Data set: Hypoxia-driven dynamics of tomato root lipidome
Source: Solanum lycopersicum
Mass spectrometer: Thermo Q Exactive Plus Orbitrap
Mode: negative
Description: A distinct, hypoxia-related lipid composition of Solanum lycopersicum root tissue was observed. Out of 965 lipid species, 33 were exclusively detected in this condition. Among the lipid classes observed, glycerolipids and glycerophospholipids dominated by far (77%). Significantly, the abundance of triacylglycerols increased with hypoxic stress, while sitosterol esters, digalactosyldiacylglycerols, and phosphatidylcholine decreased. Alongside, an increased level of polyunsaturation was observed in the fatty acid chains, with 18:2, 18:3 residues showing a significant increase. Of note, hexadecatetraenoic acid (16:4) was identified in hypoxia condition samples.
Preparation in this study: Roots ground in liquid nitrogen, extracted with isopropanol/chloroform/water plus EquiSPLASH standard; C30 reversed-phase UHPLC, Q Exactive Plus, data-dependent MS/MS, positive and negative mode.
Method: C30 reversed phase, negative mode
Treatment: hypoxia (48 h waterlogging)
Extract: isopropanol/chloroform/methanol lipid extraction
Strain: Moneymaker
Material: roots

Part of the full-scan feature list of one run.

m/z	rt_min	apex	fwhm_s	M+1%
826.6323	22.11	7.6e4	11	56
808.6134	22.11	6.9e4	10	70
112.9803	22.13	1.8e5	23	-
585.5253	22.15	2.1e5	10	41
694.6358	22.16	2.5e5	8	-
112.9462	22.16	1.5e5	4	-
127.0387	22.16	6.6e4	11	-
142.9278	22.17	3.2e5	16	-
131.9144	22.19	1.5e5	20	12
695.6392	22.19	1.3e5	8	26
156.9800	22.20	5.2e5	20	4
113.9249	22.20	4.6e5	20	-
133.9223	22.20	3.7e5	20	10
433.3687	22.20	3.1e5	11	24
114.9327	22.20	2.7e5	17	-
160.9173	22.20	2.6e5	20	-
101.9323	22.20	2.4e5	20	-
117.9177	22.20	2.4e5	18	-
213.9101	22.20	2.3e5	20	-
130.9277	22.20	1.6e5	20	-
210.9158	22.20	1.4e5	20	-
134.9206	22.20	9.7e4	11	-
158.9677	22.20	7.3e4	18	-
159.0389	22.20	6.5e4	9	-
102.9305	22.20	6.4e4	20	-
930.7251	22.20	6.2e4	8	58
100.9245	22.22	2.1e5	10	8
121.0281	22.22	2.0e5	24	-
118.9351	22.22	9.1e4	18	-
112.9807	22.24	1.5e5	20	-
214.9087	22.24	6.4e4	20	-
838.6303	22.25	2.1e5	8	50
792.6340	22.25	1.1e5	5	59
724.6464	22.26	2.9e5	6	52
112.9803	22.28	1.3e5	6	-
116.9197	22.29	4.0e5	2	-
112.9459	22.29	1.2e5	7	-
228.9054	22.29	1.6e5	25	-
113.0232	22.29	1.3e5	4	-
146.9224	22.29	1.2e5	23	-
112.9803	22.30	8.6e4	7	-
112.9452	22.33	9.0e4	3	-
112.9808	22.34	7.0e4	2	-
860.6612	22.42	9.4e4	8	-
883.6671	22.44	2.3e5	14	56
112.9801	22.45	6.2e4	7	-
113.0229	22.52	1.3e5	5	-
116.9195	22.53	1.9e5	5	-
138.0184	22.53	1.1e5	10	-
112.9800	22.53	1.0e5	8	-
117.9350	22.54	1.2e5	2	-
158.9897	22.57	6.5e4	3	-
712.6465	22.59	2.4e5	8	45
113.9875	22.61	4.7e5	10	-
780.6339	22.61	7.1e4	7	52
117.9350	22.62	3.7e5	5	-
142.9278	22.66	2.6e5	6	-
117.9350	22.67	5.2e5	4	-
113.9875	22.69	5.2e5	5	-
112.9801	22.70	1.5e5	13	-
112.9442	22.70	1.0e5	8	-
101.9323	22.71	2.3e5	8	-
792.6338	22.71	2.1e5	8	48
130.9277	22.71	1.4e5	8	-
113.9875	22.72	5.7e5	5	-
113.0231	22.72	2.3e5	3	-
138.0185	22.72	1.6e5	30	-
838.6237	22.72	1.5e5	8	66
871.6672	22.72	1.2e5	10	58
127.0387	22.72	6.5e4	5	-
142.9278	22.73	3.3e5	3	-
117.9177	22.73	2.2e5	11	-
156.9800	22.74	5.2e5	27	-
134.8934	22.74	4.4e5	24	-
160.9728	22.74	3.1e5	27	-
136.8904	22.74	1.4e5	24	-
160.9173	22.76	2.6e5	25	-
259.9006	22.76	1.2e5	23	-
127.0387	22.77	6.4e4	3	-
433.3688	22.77	2.6e5	28	-
134.9206	22.77	9.8e4	23	-
162.8924	22.77	9.6e4	26	-
100.9447	22.77	7.0e4	14	-
102.9305	22.77	6.1e4	23	-
131.9144	22.78	1.7e5	24	14
146.9207	22.78	1.7e5	20	-
121.0282	22.80	2.2e5	34	-
112.9805	22.80	1.8e5	20	-
130.9277	22.80	1.7e5	17	-
112.9458	22.80	1.6e5	15	-
114.9885	22.80	1.3e5	20	-
115.9152	22.80	6.9e4	12	-
101.9227	22.80	6.6e4	16	-
187.8880	22.80	6.2e4	24	-
113.9249	22.81	4.1e5	24	-
114.9327	22.81	2.8e5	18	-
188.8871	22.81	6.7e4	23	-
142.9278	22.83	3.8e5	16	-
159.9778	22.83	3.4e5	27	-
222.8778	22.83	3.1e5	23	-
189.9204	22.83	2.7e5	27	-
101.9323	22.83	2.5e5	17	-
219.8782	22.83	2.2e5	23	-
216.8791	22.83	2.0e5	23	-
221.8784	22.83	1.3e5	22	-
160.9782	22.83	1.1e5	27	-
158.9896	22.83	9.9e4	26	-
434.3722	22.83	9.2e4	27	-
845.6514	22.83	7.5e4	8	-
159.8929	22.83	7.3e4	23	-
184.8890	22.83	7.3e4	23	-
214.9087	22.83	7.0e4	25	-
158.9823	22.83	6.9e4	4	-
220.8770	22.85	2.4e5	23	-
112.9445	22.85	1.5e5	7	-
294.9503	22.85	1.4e5	26	-
145.9301	22.85	1.3e5	26	-
218.8775	22.85	1.2e5	24	-
190.8876	22.85	1.0e5	24	-
118.9351	22.85	9.7e4	23	-
334.8546	22.85	8.9e4	23	-
341.8574	22.85	6.6e4	25	-
118.9228	22.86	3.3e5	22	-
336.8557	22.86	1.5e5	21	-
127.0387	22.86	7.3e4	13	-
256.9062	22.86	6.3e4	23	-
330.8570	22.87	7.7e4	22	13
160.8916	22.87	6.9e4	20	-
274.8958	22.87	6.1e4	22	-
210.9159	22.88	1.2e5	26	-
112.9874	22.89	1.4e5	25	-
224.8798	22.90	1.3e5	23	-
112.9800	22.91	1.7e5	2	-
117.9237	22.91	8.3e4	24	-
290.8657	22.91	7.3e4	24	-
333.8560	22.92	8.5e4	22	-
118.9255	22.93	1.6e5	24	-
814.6336	22.93	8.8e4	8	65
128.9583	22.93	6.8e4	33	-
258.9008	22.94	5.6e5	23	-
113.9875	22.94	5.6e5	11	-
149.9357	22.94	4.5e5	484	-
133.9223	22.94	3.7e5	25	-
114.9327	22.94	2.9e5	5	-
117.9177	22.94	2.6e5	7	-
213.9102	22.94	2.6e5	25	-
200.8582	22.94	2.2e5	22	-
113.0231	22.94	2.1e5	8	-
112.9802	22.94	1.8e5	9	-
114.9885	22.94	1.3e5	13	-
335.8560	22.94	7.6e4	17	-
158.9679	22.94	7.5e4	24	-
280.8983	22.94	7.0e4	21	-
342.8549	22.94	6.7e4	25	-
101.9227	22.94	6.4e4	8	-
115.9156	22.94	6.4e4	14	-
159.0396	22.94	6.1e4	8	-
248.9603	22.95	2.8e5	27	-
145.0495	22.95	2.2e5	34	-
100.9245	22.95	1.9e5	7	-
112.9895	22.95	8.3e4	28	-
180.9723	22.95	7.9e4	28	-
754.6569	22.97	1.7e5	7	49
822.6445	22.97	7.1e4	8	53
271.0161	22.98	1.6e5	26	-
197.9625	22.98	1.2e5	27	-
928.7015	23.00	1.3e5	8	65
145.0495	23.01	2.1e5	5	-
103.0386	23.01	1.3e5	46	-
599.5410	23.03	1.8e5	9	46
113.0239	23.04	1.1e5	2	-
112.9456	23.04	1.2e5	3	-
112.9443	23.08	7.4e4	2	-
145.0495	23.09	2.0e5	15	-
112.9808	23.12	6.4e4	2	-
845.6515	23.17	5.7e5	9	60
840.6472	23.17	8.4e4	14	48
112.9796	23.18	7.8e4	11	-
983.7322	23.18	6.8e4	8	56
146.9223	23.19	1.4e5	23	-
117.9350	23.22	1.5e5	4	-
113.0224	23.22	1.2e5	4	-
117.9349	23.26	4.0e5	3	-
726.6621	23.27	1.1e5	7	54
143.0702	23.27	6.5e4	162	-
117.9350	23.30	4.7e5	2	-
103.0386	23.30	1.3e5	17	-
755.6561	23.30	8.7e4	8	40
852.6485	23.31	1.3e5	8	54
112.9462	23.34	1.2e5	6	-
113.0234	23.35	2.0e5	4	-
112.9799	23.35	1.7e5	13	-
134.8934	23.35	3.4e5	23	-
271.0160	23.35	1.2e5	11	-
218.8775	23.35	1.1e5	27	-
221.8784	23.35	1.1e5	27	-
145.9301	23.35	1.0e5	29	-
162.8924	23.35	7.6e4	28	-
188.8871	23.35	6.6e4	28	-
258.9007	23.36	4.5e5	14	-
222.8778	23.36	2.7e5	27	-
114.9327	23.36	2.3e5	13	-
160.9173	23.36	2.3e5	29	-
145.0495	23.36	2.1e5	18	-
101.9323	23.36	2.0e5	29	6
112.9451	23.36	1.9e5	12	-
599.5411	23.36	1.1e5	18	-
136.8904	23.36	1.1e5	28	-
336.8557	23.36	1.1e5	14	-
259.9006	23.36	1.0e5	13	-
113.0220	23.36	9.0e4	3	-
146.9265	23.36	7.0e4	13	-
127.0387	23.36	6.8e4	17	-
184.8890	23.36	6.5e4	18	-
288.8649	23.36	6.3e4	11	-
330.8570	23.36	6.3e4	15	-
118.9228	23.38	2.2e5	13	-
134.9205	23.38	7.1e4	15	-
118.9352	23.38	6.9e4	18	-
220.8770	23.40	2.0e5	28	-
213.9101	23.40	2.0e5	15	-
216.8791	23.40	1.8e5	26	-
663.5726	23.40	1.6e5	9	45
224.8799	23.40	1.2e5	27	-
156.9800	23.41	4.6e5	30	4
133.9223	23.41	2.9e5	28	-
142.9278	23.41	2.8e5	28	-
189.9204	23.41	2.3e5	29	-
112.9803	23.41	2.1e5	12	-
200.8582	23.41	1.8e5	13	-
118.9255	23.41	1.2e5	28	-
210.9159	23.41	1.1e5	13	-
294.9503	23.41	1.0e5	11	11
117.9273	23.42	5.2e5	29	8
248.9603	23.42	2.2e5	9	-
219.8782	23.42	1.7e5	27	-
112.9809	23.42	1.6e5	13	-
114.9885	23.42	1.2e5	8	-
197.9625	23.42	9.5e4	11	-
333.8560	23.42	8.1e4	14	-
113.9249	23.43	3.3e5	13	-
130.9277	23.43	1.4e5	17	-
190.8876	23.43	9.0e4	28	-
334.8546	23.43	8.1e4	14	-
160.8916	23.43	6.3e4	19	-
117.9177	23.44	2.0e5	29	-
916.7016	23.44	1.8e5	9	68
342.8550	23.44	6.3e4	15	-
117.9351	23.45	4.2e5	5	-
113.0240	23.45	1.5e5	3	-
159.8928	23.45	6.6e4	28	-
113.0226	23.49	2.1e5	5	-
127.0387	23.49	6.4e4	7	-
113.0234	23.51	2.0e5	2	-
212.8491	23.51	8.0e4	10	-
103.0386	23.54	1.1e5	7	-
113.0231	23.55	2.1e5	8	-
112.9800	23.55	1.6e5	7	-
112.9874	23.55	1.6e5	28	-
158.9897	23.55	1.0e5	18	-
113.9875	23.60	4.8e5	3	-
873.6741	23.60	6.5e4	10	29
121.0282	23.63	2.0e5	17	-
113.9875	23.67	5.0e5	3	-
145.0495	23.67	1.9e5	8	-
113.9249	23.68	3.1e5	12	-
433.3688	23.68	2.4e5	29	36
112.9803	23.68	1.5e5	7	-
114.9327	23.69	2.0e5	15	-
112.9459	23.69	1.5e5	10	-
271.0161	23.69	1.5e5	9	-
131.9144	23.69	1.2e5	29	16
160.9782	23.69	9.1e4	30	-
134.9205	23.69	7.0e4	11	-
248.9603	23.70	2.0e5	8	-
294.9503	23.70	1.0e5	7	16
197.9624	23.70	9.8e4	8	-
845.6513	23.71	6.8e4	6	56
897.6830	23.71	6.4e4	6	69
113.0232	23.72	1.9e5	5	-
127.0387	23.72	6.3e4	3	-
158.9898	23.75	8.8e4	2	-
738.6622	23.79	1.1e5	9	50
871.6671	23.81	3.8e5	8	56
158.9769	23.83	7.1e4	3	-
117.9350	23.87	1.1e5	2	-
112.9801	23.87	9.7e4	8	-
828.6491	23.90	5.0e5	7	57
146.9223	23.90	1.8e5	40	-
885.6825	23.92	7.3e4	11	59
158.9898	23.92	6.8e4	12	-
113.0229	23.96	2.0e5	13	-
112.9803	23.96	1.5e5	11	-
943.7204	23.99	7.9e4	10	32
248.9603	24.00	5.5e5	19	5
613.5566	24.00	3.8e5	11	48
112.9459	24.01	1.8e5	10	-
280.8983	24.02	1.2e5	17	16
287.8661	24.02	6.8e4	22	-
271.0160	24.03	2.9e5	21	8
294.9503	24.03	1.6e5	22	-
197.9625	24.03	1.5e5	21	-
221.8783	24.03	1.3e5	24	-
942.7169	24.03	1.1e5	10	-
290.8657	24.04	1.0e5	20	-
117.9349	24.04	5.5e5	3	-
113.0231	24.04	2.3e5	11	-
112.9445	24.05	1.4e5	6	-
180.9723	24.05	1.0e5	26	-
142.9278	24.06	3.0e5	10	-
112.9800	24.07	1.9e5	15	-
127.0387	24.07	6.6e4	24	-
188.8871	24.08	7.0e4	22	-
156.9800	24.10	4.1e5	14	-
133.9223	24.10	2.9e5	24	-
112.9804	24.10	1.9e5	15	-
131.9144	24.10	1.5e5	22	-
224.8798	24.10	1.3e5	23	-
145.9301	24.10	1.1e5	21	-
288.8649	24.10	9.3e4	19	-
228.9938	24.10	9.1e4	764	-
159.8928	24.10	7.1e4	23	-
284.8671	24.10	6.4e4	21	-
158.9676	24.10	6.2e4	20	-
213.9101	24.11	2.8e5	19	-
121.0281	24.11	2.3e5	41	-
117.9177	24.11	2.2e5	21	-
216.8791	24.11	1.9e5	23	-
218.8774	24.11	1.3e5	22	-
130.9277	24.11	1.2e5	17	-
236.0827	24.11	1.0e5	167	-
145.9256	24.11	7.8e4	15	-
236.9300	24.11	7.7e4	12	-
342.8549	24.11	7.6e4	27	-
142.9278	24.13	3.1e5	11	-
220.8770	24.13	2.2e5	23	-
162.8924	24.13	9.1e4	24	-
319.8727	24.13	7.2e4	15	-
134.9205	24.13	7.0e4	16	-
156.9800	24.15	4.2e5	11	4
222.8777	24.15	3.1e5	23	-
118.9228	24.15	2.7e5	18	-
113.0235	24.15	2.3e5	7	-
219.8782	24.15	2.2e5	23	-
228.9054	24.15	2.2e5	42	-
160.8916	24.15	6.7e4	20	-
156.8938	24.15	6.6e4	24	-
134.8934	24.17	4.9e5	22	-
113.9249	24.17	3.8e5	20	-
160.9173	24.17	2.7e5	22	-
114.9327	24.17	2.5e5	22	-
189.9204	24.17	2.4e5	25	-
101.9323	24.17	2.2e5	19	-
200.8582	24.17	2.2e5	18	-
336.8557	24.17	1.5e5	20	-
210.9158	24.17	1.5e5	19	-
136.8904	24.17	1.5e5	22	-
259.9006	24.17	1.2e5	21	-
333.8560	24.17	1.1e5	20	-
190.8876	24.17	1.0e5	23	-
330.8569	24.17	9.3e4	20	17
635.5623	24.17	9.0e4	6	43
118.9352	24.17	8.3e4	21	-
274.8958	24.17	7.3e4	12	-
335.8560	24.17	7.1e4	19	-
135.8936	24.17	6.8e4	12	-
317.0058	24.17	6.7e4	20	-
334.8547	24.19	1.1e5	20	-
589.5563	24.19	9.9e4	6	43
214.9087	24.19	7.9e4	17	-
338.8576	24.19	6.3e4	20	-
112.9455	24.20	2.0e5	10	-
138.0184	24.20	1.6e5	133	-
103.0386	24.20	1.3e5	59	-
113.0221	24.20	1.3e5	5	-
134.9206	24.20	7.8e4	6	-
145.0495	24.21	2.2e5	31	-
158.9897	24.21	1.0e5	23	-
143.0338	24.21	6.6e4	538	-
212.8490	24.23	8.9e4	22	-
113.0230	24.25	2.2e5	6	-
117.9350	24.28	3.2e5	4	-
112.9809	24.30	1.2e5	9	-
752.6775	24.31	6.9e4	6	44
127.0387	24.31	6.2e4	5	-
113.0236	24.32	1.7e5	2	-
113.0226	24.35	1.4e5	2	-
146.9223	24.36	1.6e5	35	-
116.9197	24.39	2.0e5	3	-
113.0242	24.43	8.7e4	11	-
859.6671	24.44	2.3e5	8	65
665.5882	24.45	5.4e5	8	50
145.0495	24.47	2.2e5	19	-
112.9801	24.52	1.9e5	9	-
114.9327	24.52	1.8e5	8	-
117.9350	24.53	4.9e5	8	-
160.9782	24.53	8.2e4	35	-
740.6778	24.53	7.5e4	7	55
113.0229	24.55	2.3e5	11	-
145.9301	24.55	8.1e4	74	-
